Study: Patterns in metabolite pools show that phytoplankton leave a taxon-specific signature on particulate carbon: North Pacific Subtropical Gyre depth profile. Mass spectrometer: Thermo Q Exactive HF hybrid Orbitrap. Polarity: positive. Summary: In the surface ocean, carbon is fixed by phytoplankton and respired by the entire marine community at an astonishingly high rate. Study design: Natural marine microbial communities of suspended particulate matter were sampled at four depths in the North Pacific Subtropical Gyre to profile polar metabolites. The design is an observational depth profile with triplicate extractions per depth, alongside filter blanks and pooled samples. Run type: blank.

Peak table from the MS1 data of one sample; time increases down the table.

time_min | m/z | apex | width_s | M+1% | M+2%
0.05 | 283.263 | 1.5e5 | 5 | - | -
0.05 | 121.032 | 6.6e4 | 4 | - | -
0.06 | 214.153 | 9.8e4 | 1 | - | -
0.06 | 151.112 | 5.5e4 | 2 | - | -
0.06 | 214.025 | 5.1e4 | 2 | - | -
0.06 | 208.043 | 1.2e5 | 1 | - | -
0.07 | 164.118 | 5.2e5 | 2 | - | -
0.07 | 150.103 | 4.6e5 | 6 | 9 | -
0.07 | 137.082 | 4.6e5 | 32 | 6 | -
0.07 | 202.109 | 2.5e5 | 2 | - | -
0.07 | 98.048 | 2.5e5 | 3 | - | -
0.07 | 239.237 | 2.1e5 | 4 | - | -
0.07 | 109.040 | 1.8e5 | 2 | - | -
0.07 | 139.074 | 1.7e5 | 1 | - | -
0.07 | 125.084 | 1.3e5 | 2 | - | -
0.07 | 140.058 | 1.2e5 | 2 | - | -
0.07 | 154.061 | 1.2e5 | 4 | - | -
0.07 | 180.090 | 1.0e5 | 1 | - | -
0.07 | 211.132 | 8.7e4 | 3 | - | -
0.07 | 165.126 | 8.0e4 | 1 | - | -
0.07 | 113.035 | 7.0e4 | 33 | - | -
0.07 | 180.113 | 6.5e4 | 3 | - | -
0.07 | 222.160 | 5.8e4 | 1 | - | -
0.07 | 155.118 | 5.5e4 | 6 | - | -
0.07 | 192.150 | 5.5e4 | 1 | - | -
0.07 | 197.116 | 5.0e4 | 1 | - | -
0.07 | 213.925 | 4.8e4 | 6 | - | -
0.07 | 125.071 | 4.3e5 | 34 | - | -
0.09 | 184.986 | 4.7e5 | 1 | - | -
0.09 | 141.984 | 3.1e5 | 1 | - | -
0.09 | 158.986 | 2.9e5 | 1 | - | -
0.09 | 112.087 | 5.1e5 | 6 | - | -
0.09 | 169.977 | 4.4e5 | 30 | - | -
0.09 | 226.053 | 4.3e5 | 11 | - | -
0.09 | 111.056 | 3.7e5 | 17 | - | -
0.09 | 110.072 | 3.6e5 | 5 | - | -
0.09 | 119.069 | 3.4e5 | 31 | - | -
0.09 | 138.103 | 3.3e5 | 31 | - | -
0.09 | 223.989 | 3.2e5 | 24 | - | -
0.09 | 149.082 | 3.1e5 | 5 | - | -
0.09 | 165.983 | 2.9e5 | 5 | - | -
0.09 | 129.102 | 2.8e5 | 32 | - | -
0.09 | 136.087 | 2.7e5 | 10 | - | -
0.09 | 200.973 | 2.4e5 | 17 | - | -
0.09 | 101.035 | 2.3e5 | 12 | - | -
0.09 | 152.118 | 2.2e5 | 31 | - | -
0.09 | 182.136 | 2.1e5 | 4 | - | -
0.09 | 95.061 | 2.1e5 | 22 | - | -
0.09 | 167.093 | 2.0e5 | 6 | - | -
0.09 | 127.050 | 1.7e5 | 33 | - | -
0.09 | 169.109 | 1.7e5 | 3 | - | -
0.09 | 195.994 | 1.6e5 | 30 | - | -
0.09 | 141.066 | 1.6e5 | 32 | - | -
0.09 | 97.040 | 1.5e5 | 24 | - | -
0.09 | 163.098 | 1.4e5 | 6 | - | -
0.09 | 148.087 | 1.4e5 | 13 | - | -
0.09 | 184.043 | 1.2e5 | 8 | - | -
0.09 | 108.045 | 1.1e5 | 13 | - | -
0.09 | 135.067 | 1.0e5 | 4 | - | -
0.09 | 141.102 | 9.5e4 | 17 | - | -
0.09 | 123.092 | 9.0e4 | 17 | - | -
0.09 | 170.129 | 8.4e4 | 31 | - | -
0.09 | 112.040 | 8.0e4 | 23 | - | -
0.09 | 108.056 | 7.3e4 | 16 | - | -
0.09 | 175.535 | 7.1e4 | 18 | - | -
0.09 | 206.140 | 6.9e4 | 27 | - | -
0.09 | 193.109 | 6.8e4 | 3 | - | -
0.09 | 128.046 | 6.5e4 | 5 | - | -
0.09 | 177.114 | 6.3e4 | 4 | - | -
0.09 | 192.125 | 6.1e4 | 2 | - | -
0.09 | 194.104 | 5.7e4 | 3 | - | -
0.09 | 179.129 | 5.6e4 | 2 | - | -
0.09 | 217.120 | 5.4e4 | 1 | - | -
0.09 | 165.077 | 5.3e4 | 5 | - | -
0.09 | 200.996 | 5.0e4 | 29 | - | -
0.10 | 124.051 | 2.7e5 | 4 | - | -
0.10 | 144.077 | 2.5e5 | 31 | - | -
0.10 | 154.098 | 2.4e5 | 14 | - | -
0.10 | 151.098 | 2.0e5 | 3 | - | -
0.10 | 155.082 | 1.5e5 | 33 | - | -
0.10 | 182.093 | 7.7e4 | 22 | - | -
0.10 | 171.124 | 7.1e4 | 30 | - | -
0.10 | 183.088 | 6.1e4 | 15 | - | -
0.10 | 180.124 | 5.2e4 | 4 | - | -
0.10 | 153.102 | 5.2e4 | 5 | - | -
0.10 | 151.087 | 4.7e4 | 3 | - | -
0.10 | 164.093 | 4.6e4 | 3 | - | -
0.11 | 176.972 | 2.1e5 | 23 | - | -
0.11 | 166.098 | 1.7e5 | 17 | - | -
0.11 | 153.077 | 1.6e5 | 11 | - | -
0.11 | 142.061 | 1.6e5 | 27 | - | -
0.11 | 168.077 | 1.3e5 | 33 | - | -
0.11 | 236.072 | 1.1e5 | 15 | - | -
0.11 | 150.066 | 7.0e4 | 4 | - | -
0.11 | 177.077 | 4.8e4 | 3 | - | -
0.11 | 354.033 | 4.7e4 | 6 | - | -
0.11 | 191.129 | 4.6e4 | 2 | - | -
0.11 | 115.051 | 5.4e5 | 33 | - | -
0.11 | 156.077 | 2.5e5 | 33 | - | -
0.11 | 123.067 | 8.0e4 | 5 | - | -
0.11 | 119.045 | 5.9e4 | 32 | - | -
0.11 | 171.101 | 5.3e4 | 3 | - | -
0.12 | 123.044 | 6.9e4 | 33 | - | -
0.12 | 121.076 | 6.0e4 | 4 | - | -
0.12 | 214.115 | 1.1e5 | 3 | - | -
0.13 | 101.060 | 4.8e5 | 14 | - | -
0.13 | 97.065 | 4.7e5 | 19 | - | -
0.13 | 216.096 | 2.9e5 | 12 | - | -
0.13 | 174.954 | 1.2e5 | 29 | - | -
0.13 | 137.071 | 6.0e4 | 30 | - | -
0.13 | 238.130 | 5.4e4 | 32 | - | -
0.13 | 116.079 | 5.3e4 | 7 | - | -
0.13 | 225.098 | 4.8e4 | 6 | - | -
0.13 | 171.102 | 7.2e4 | 1 | - | -
0.13 | 137.133 | 5.8e4 | 31 | - | -
0.13 | 114.075 | 5.0e4 | 5 | - | -
0.14 | 113.060 | 3.8e5 | 19 | - | -
0.14 | 278.027 | 1.0e5 | 29 | - | -
0.14 | 158.129 | 4.7e4 | 9 | - | -
0.14 | 127.076 | 3.0e5 | 21 | - | -
0.14 | 176.554 | 1.3e5 | 25 | - | -
0.14 | 122.060 | 9.4e4 | 24 | - | -
0.15 | 183.988 | 7.9e4 | 3 | - | -
0.15 | 288.014 | 4.6e4 | 11 | - | -
0.15 | 133.065 | 9.1e4 | 12 | - | -
0.15 | 137.025 | 7.5e4 | 9 | - | -
0.15 | 148.080 | 5.5e4 | 31 | - | -
0.16 | 172.957 | 3.3e5 | 29 | - | -
0.16 | 184.540 | 8.6e4 | 14 | - | -
0.16 | 142.159 | 7.1e4 | 13 | - | -
0.17 | 111.081 | 3.7e5 | 14 | - | -
0.17 | 130.061 | 1.9e5 | 32 | - | -
0.17 | 149.096 | 4.8e4 | 16 | - | -
0.17 | 109.102 | 3.5e5 | 25 | - | -
0.17 | 161.117 | 1.1e5 | 18 | - | -
0.17 | 135.044 | 6.0e4 | 21 | - | -
0.17 | 131.107 | 4.9e4 | 15 | - | -
0.18 | 100.051 | 3.6e5 | 16 | - | -
0.18 | 141.091 | 2.8e5 | 31 | - | -
0.18 | 93.022 | 2.7e5 | 11 | - | -
0.18 | 145.097 | 2.4e5 | 32 | - | -
0.18 | 117.103 | 1.6e5 | 32 | - | -
0.18 | 157.097 | 1.3e5 | 32 | - | -
0.18 | 137.060 | 1.3e5 | 32 | - | -
0.18 | 173.092 | 9.2e4 | 32 | - | -
0.18 | 339.069 | 8.5e4 | 28 | - | -
0.18 | 120.066 | 8.4e4 | 32 | - | -
0.18 | 132.113 | 7.4e4 | 30 | - | -
0.18 | 151.076 | 7.0e4 | 31 | - | -
0.18 | 187.119 | 5.7e4 | 30 | - | -
0.18 | 427.379 | 5.4e4 | 30 | - | -
0.18 | 125.096 | 4.7e5 | 16 | - | -
0.18 | 95.086 | 3.9e5 | 22 | - | -
0.18 | 127.112 | 3.7e5 | 18 | - | -
0.18 | 139.112 | 3.3e5 | 18 | 11 | -
0.18 | 116.107 | 3.1e5 | 16 | - | -
0.18 | 157.122 | 3.1e5 | 19 | - | -
0.18 | 134.045 | 2.4e5 | 32 | - | -
0.18 | 159.077 | 1.4e5 | 32 | - | -
0.18 | 184.076 | 1.3e5 | 22 | - | -
0.18 | 190.119 | 5.5e4 | 30 | - | -
0.18 | 133.101 | 5.4e4 | 27 | - | -
0.18 | 130.095 | 4.7e4 | 9 | - | -
0.18 | 177.128 | 4.6e4 | 2 | - | -
0.18 | 167.070 | 4.6e4 | 4 | - | -
0.19 | 169.122 | 1.9e5 | 28 | - | -
0.19 | 151.112 | 1.6e5 | 17 | - | -
0.19 | 215.164 | 1.1e5 | 18 | - | -
0.19 | 145.122 | 1.0e5 | 19 | - | -
0.19 | 95.019 | 9.5e4 | 10 | - | -
0.19 | 105.070 | 6.0e4 | 22 | - | -
0.19 | 97.102 | 5.7e4 | 21 | - | -
0.19 | 113.097 | 4.4e5 | 14 | - | -
0.19 | 107.086 | 2.2e5 | 18 | - | -
0.19 | 125.060 | 1.2e5 | 26 | - | -
0.19 | 93.070 | 1.1e5 | 12 | - | -
0.19 | 183.081 | 7.6e4 | 16 | - | -
0.20 | 103.095 | 1.2e5 | 15 | - | -
0.20 | 141.128 | 1.2e5 | 31 | - | -
0.20 | 100.084 | 5.1e4 | 10 | - | -
0.20 | 132.048 | 4.6e4 | 8 | - | -
0.20 | 100.113 | 3.4e5 | 21 | - | -
0.20 | 102.067 | 2.2e5 | 30 | - | -
0.20 | 139.076 | 2.0e5 | 31 | - | -
0.20 | 123.117 | 1.6e5 | 24 | - | -
0.20 | 161.096 | 1.4e5 | 31 | - | -
0.20 | 151.098 | 1.3e5 | 13 | - | -
0.20 | 109.065 | 1.1e5 | 20 | - | -
0.20 | 111.044 | 1.1e5 | 19 | - | -
0.20 | 143.070 | 1.0e5 | 31 | - | -
0.20 | 126.078 | 9.4e4 | 2 | - | -
0.20 | 130.050 | 8.3e4 | 32 | - | -
0.20 | 155.143 | 7.0e4 | 34 | - | -
0.20 | 104.046 | 6.8e4 | 5 | - | -
0.20 | 171.077 | 6.4e4 | 32 | - | -
0.20 | 152.017 | 6.2e4 | 33 | - | -
0.20 | 139.062 | 5.4e4 | 4 | - | -
0.20 | 136.051 | 4.7e4 | 1 | - | -
0.20 | 200.103 | 4.7e4 | 29 | - | -
0.21 | 153.128 | 1.7e5 | 24 | - | -
